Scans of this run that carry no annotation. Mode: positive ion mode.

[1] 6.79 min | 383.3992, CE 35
strong (>30%): 313.1752 193.1338
medium (5-30%): 335.7273 319.2149 302.0001 259.7382 122.9481 67.0550

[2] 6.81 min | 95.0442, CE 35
strong (>30%): 72.0285
medium (5-30%): 81.0336 71.0297 68.0502 67.0549 54.0346 53.9982

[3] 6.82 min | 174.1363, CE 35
strong (>30%): 128.1311
medium (5-30%): 174.1367 127.1248

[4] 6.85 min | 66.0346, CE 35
strong (>30%): 66.0346
weak (<5%): 61.3849 59.7019 51.4374

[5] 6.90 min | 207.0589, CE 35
strong (>30%): 184.0431
medium (5-30%): 207.0593 121.9730 97.9760 90.9481 76.9732 50.9864

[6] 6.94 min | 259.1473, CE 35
strong (>30%): 235.9920 218.7995 218.7865 217.1587 212.9763 114.0915
medium (5-30%): 241.1555 231.1733 199.1482 175.1122 157.1010 133.1007 94.9871 79.8949 69.1033 54.8974

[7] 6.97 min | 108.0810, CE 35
strong (>30%): 108.0811
weak (<5%): 78.9739 72.9079

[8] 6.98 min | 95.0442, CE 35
strong (>30%): 72.0285
medium (5-30%): 83.0381 81.0337 77.9925 71.0298 68.0502 67.0550 54.0346 53.9983
weak (<5%): 80.0349 73.0952 66.0078 63.9261 59.9777 53.0800

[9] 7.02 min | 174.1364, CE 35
strong (>30%): 128.1312
medium (5-30%): 174.1367 127.1249

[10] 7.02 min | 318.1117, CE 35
strong (>30%): 313.1064 295.0955 290.0904 248.0435
medium (5-30%): 318.1122 309.1550 300.1450 294.9250 289.8805 288.0750 272.0806 272.0439 270.0645 268.0486 254.0331 253.0499 230.0327 219.0170 201.0065 200.0670 198.1127 128.9538

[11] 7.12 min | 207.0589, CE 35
strong (>30%): 184.0431
medium (5-30%): 207.0594 204.9217 198.9710 143.0303 133.9523 121.9733 109.1014 95.9165

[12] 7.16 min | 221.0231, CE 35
strong (>30%): 194.9405 174.9918 162.0993 161.0962
medium (5-30%): 212.9503 198.0083 197.9742 179.9965 156.9809 148.8641 148.1119

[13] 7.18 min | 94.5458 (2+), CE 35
strong (>30%): 71.0298
medium (5-30%): 83.5364 83.0379 82.5377 81.0338 80.5351 80.0350 72.0285 71.5299
weak (<5%): 100.0246 62.0245

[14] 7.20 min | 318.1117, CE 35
strong (>30%): 313.1063 295.0960 290.0907 248.0436
medium (5-30%): 318.1115 312.7902 300.1442 294.9248 288.0747 286.0590 272.1489 272.0798 272.0439 270.0642 268.0485 254.0333 236.0229 230.0332 219.0171 128.9536 89.9411
weak (<5%): 312.9354

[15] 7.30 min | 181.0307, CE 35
strong (>30%): 176.0254 158.0149 153.0094 134.9989
medium (5-30%): 181.0308

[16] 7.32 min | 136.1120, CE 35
strong (>30%): 136.1121
weak (<5%): 121.0888

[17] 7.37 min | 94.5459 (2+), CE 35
strong (>30%): 82.5377 71.0298
medium (5-30%): 83.0381 81.0337 80.5351 80.0350 72.0285 71.5300
weak (<5%): 100.0247 83.5363 62.0246

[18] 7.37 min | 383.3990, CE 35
strong (>30%): 219.8469 219.8344 193.1338
medium (5-30%): 339.0135 337.0714 313.1755 124.8520 100.0639

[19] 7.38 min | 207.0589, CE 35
strong (>30%): 184.0431 143.0301
medium (5-30%): 207.0594 205.0229 204.1214 202.1981 198.9715 132.1020 121.9733 102.0540 100.0248 53.0552

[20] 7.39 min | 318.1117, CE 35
strong (>30%): 313.1063 295.0957 290.0902 248.0435
medium (5-30%): 318.1113 300.1436 294.9244 288.0749 272.0800 272.0438 270.0645 268.0502 254.0333 230.0329 226.1077 219.0173 128.9536
weak (<5%): 287.8043 272.1495 270.2597 135.1010

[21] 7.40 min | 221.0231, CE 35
strong (>30%): 194.9403 174.9916 162.0995 156.9810
medium (5-30%): 212.9506 210.9997 204.1104 198.0083 197.9744 197.9599 179.9639 176.1069 175.0868 172.8335 163.8097 161.0963 148.1121 103.0799

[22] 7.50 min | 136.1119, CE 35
strong (>30%): 136.1121
weak (<5%): 121.0889

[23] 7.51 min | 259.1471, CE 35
strong (>30%): 235.9917 212.9763
medium (5-30%): 231.1740 217.1581 199.1481 182.1174 120.0507 83.9923 60.9880 57.0707

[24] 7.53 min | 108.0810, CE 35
strong (>30%): 108.0811
weak (<5%): 72.0892 70.3989 57.5206 51.1929

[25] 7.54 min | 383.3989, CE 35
strong (>30%): 365.2064 313.1765 279.8418 219.8430 193.1337
medium (5-30%): 358.8601 319.2571 308.2461 301.7825 289.9507 284.0302 205.7724 100.9775 75.9325 56.9700 55.9130

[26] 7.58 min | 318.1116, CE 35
strong (>30%): 313.1065 295.0961 290.0907 248.0435
medium (5-30%): 318.1123 300.1443 294.9252 288.0753 286.0590 272.0807 272.0442 270.0650 268.0492 254.0331 230.0338 219.0178 201.0069
weak (<5%): 312.9351 301.9961 292.0472 198.1124 142.9173

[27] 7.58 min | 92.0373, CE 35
strong (>30%): 52.0190
medium (5-30%): 92.0372 87.0523 66.0220 65.0267 64.0742

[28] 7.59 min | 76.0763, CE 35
strong (>30%): 76.0763 59.0737 58.0659

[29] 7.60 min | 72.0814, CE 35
strong (>30%): 72.0815
medium (5-30%): 57.0581 55.0550
weak (<5%): 53.0394

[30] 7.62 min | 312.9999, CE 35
strong (>30%): 239.1384 221.1282 219.8837 193.1339 176.0258 153.0089 128.9534 91.0546 56.0503
medium (5-30%): 295.1636 263.0166 222.0562 174.0357 149.0231 148.1119 137.8998 115.8719 110.9838 105.0103 88.9976

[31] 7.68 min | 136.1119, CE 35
strong (>30%): 136.1120
weak (<5%): 121.0887

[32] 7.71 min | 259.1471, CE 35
strong (>30%): 235.9920 212.9763
medium (5-30%): 235.9537 231.1745 218.8010 218.7877 218.0946 217.1591 138.0553 109.9019 69.0784 69.0760 63.9624 60.0654

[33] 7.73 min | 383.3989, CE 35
strong (>30%): 360.9144 313.1756 221.2577 221.2456 203.8250 196.1695 193.1335
medium (5-30%): 269.9801 220.7703 179.2043 94.1218 72.0857 61.0611 52.0418

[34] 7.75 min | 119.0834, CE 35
strong (>30%): 60.0770 59.0737 59.0692 58.0659
medium (5-30%): 60.0707 59.0629

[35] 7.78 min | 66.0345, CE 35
strong (>30%): 66.0346
weak (<5%): 64.4322

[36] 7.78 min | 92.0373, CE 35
strong (>30%): 52.0190
medium (5-30%): 92.0374 65.0266 55.9858 52.0687

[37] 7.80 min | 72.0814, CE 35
strong (>30%): 72.0815
medium (5-30%): 57.0581 55.0550
weak (<5%): 56.0503

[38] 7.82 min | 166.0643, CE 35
strong (>30%): 161.0407 143.0302 120.0327 120.0144 118.0351 102.0223 100.0248
medium (5-30%): 141.0509 138.0247 125.0381 123.0404 82.0144
weak (<5%): 125.0197 84.0119 76.0251

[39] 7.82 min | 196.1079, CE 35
strong (>30%): 172.9584 72.0815
medium (5-30%): 196.1079 190.9690 154.9480 140.1066 125.0069

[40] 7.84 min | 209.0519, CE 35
strong (>30%): 163.0195 145.0093
medium (5-30%): 192.0658 186.0789 163.0616 162.9937 134.9395 114.9664 101.0255 80.9672 65.0575

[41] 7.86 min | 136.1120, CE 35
strong (>30%): 136.1121
weak (<5%): 121.0888

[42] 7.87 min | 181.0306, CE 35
strong (>30%): 176.0254 158.0148 153.0094 134.9989
weak (<5%): 181.0306 116.9885

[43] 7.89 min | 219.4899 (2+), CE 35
strong (>30%): 196.9733 161.0961
medium (5-30%): 301.9765 217.8179 217.8051 214.9713 203.1067 196.9587 178.9629 141.0003 95.0495
weak (<5%): 372.1581 222.1059 198.0817 150.7046 120.3786 118.3089 111.6562 85.6692 84.0449 72.1639 54.2740

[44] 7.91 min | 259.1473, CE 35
strong (>30%): 235.9920 216.0535 212.9762
medium (5-30%): 217.1588 207.0018 158.8607 138.0550 123.1306 76.9548 61.9371 61.0186

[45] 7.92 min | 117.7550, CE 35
strong (>30%): 59.0737 58.0659

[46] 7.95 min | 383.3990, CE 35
strong (>30%): 216.8369 193.1335
medium (5-30%): 360.9102 338.6592 335.8297 313.1758 240.1325 195.1902 145.0858 141.1677 108.9484 70.9040

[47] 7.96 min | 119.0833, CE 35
strong (>30%): 60.0771 59.0737 59.0693 58.0659

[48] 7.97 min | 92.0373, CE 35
strong (>30%): 52.0190
medium (5-30%): 86.5114 79.1292 65.0267 64.7904 62.8432 61.5448 51.3062

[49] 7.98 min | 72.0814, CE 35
strong (>30%): 72.0815
medium (5-30%): 57.0581 55.0550
weak (<5%): 56.0504

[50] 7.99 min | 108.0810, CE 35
strong (>30%): 108.0811
weak (<5%): 103.0697 52.9464 50.9825

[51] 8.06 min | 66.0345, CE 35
strong (>30%): 66.0346
weak (<5%): 62.5262 61.4048 58.7830 54.8445

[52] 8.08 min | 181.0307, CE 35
strong (>30%): 176.0254 158.0149 153.0094 134.9989
medium (5-30%): 181.0308
weak (<5%): 116.9885

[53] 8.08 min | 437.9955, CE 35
strong (>30%): 373.9834 366.8245 288.2209 274.9603 239.1494 226.9026 192.0816 160.2045 112.9275 89.0600 78.8721 74.9502

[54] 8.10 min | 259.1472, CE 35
strong (>30%): 235.9921 216.0496 212.9762
medium (5-30%): 217.1590 206.7797 199.1487 189.1278 175.1121 134.9964 107.8436 51.0641

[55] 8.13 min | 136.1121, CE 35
strong (>30%): 136.1121
weak (<5%): 121.0888

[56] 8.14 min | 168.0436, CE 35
strong (>30%): 163.0382 145.0277 145.0096 122.0119 120.0326 102.0223
medium (5-30%): 168.0436 163.0200 143.0484 140.0223 140.0042 125.0381 123.0110 121.9936 84.0119
weak (<5%): 151.1229 122.0165 101.0254 95.0611 84.9601

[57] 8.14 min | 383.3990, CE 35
strong (>30%): 301.9952 216.2063 216.1934 193.1335
medium (5-30%): 376.2838 313.1745 249.7229 217.2428 192.9826 66.9452 57.9649

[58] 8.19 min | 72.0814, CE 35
strong (>30%): 72.0815
medium (5-30%): 57.0581 55.0550
weak (<5%): 56.0502

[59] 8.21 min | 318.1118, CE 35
strong (>30%): 313.1062 295.0956 290.0903 248.0437
medium (5-30%): 318.1121 300.1436 294.9255 288.0745 286.0588 272.0797 272.0440 270.0648 268.0491 254.0329 230.0335 219.0173
weak (<5%): 293.0799 277.0863 201.0068 146.0659

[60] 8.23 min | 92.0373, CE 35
strong (>30%): 52.0190
medium (5-30%): 92.0373 79.0555 66.0220 65.0267 53.9138

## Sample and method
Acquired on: Q Exactive
Preparation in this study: Particulate cells on PVDF filters extracted by mechanical and chemical disruption; ZIC-pHILIC column, polarity switching, Q Exactive HF-X Orbitrap, DDA, 60,000 resolution, m/z 60-900.
Method: HILIC positive mode DDA
Setting: Puget Sound seawater, 8 m depth, summer
Material: marine particulate matter on filter
Latitude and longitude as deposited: 48.15 N, 123.01 W
Treatment: 13C7,15N-labelled homarine
Time: 0 hours
Dose: 90 nM
Study: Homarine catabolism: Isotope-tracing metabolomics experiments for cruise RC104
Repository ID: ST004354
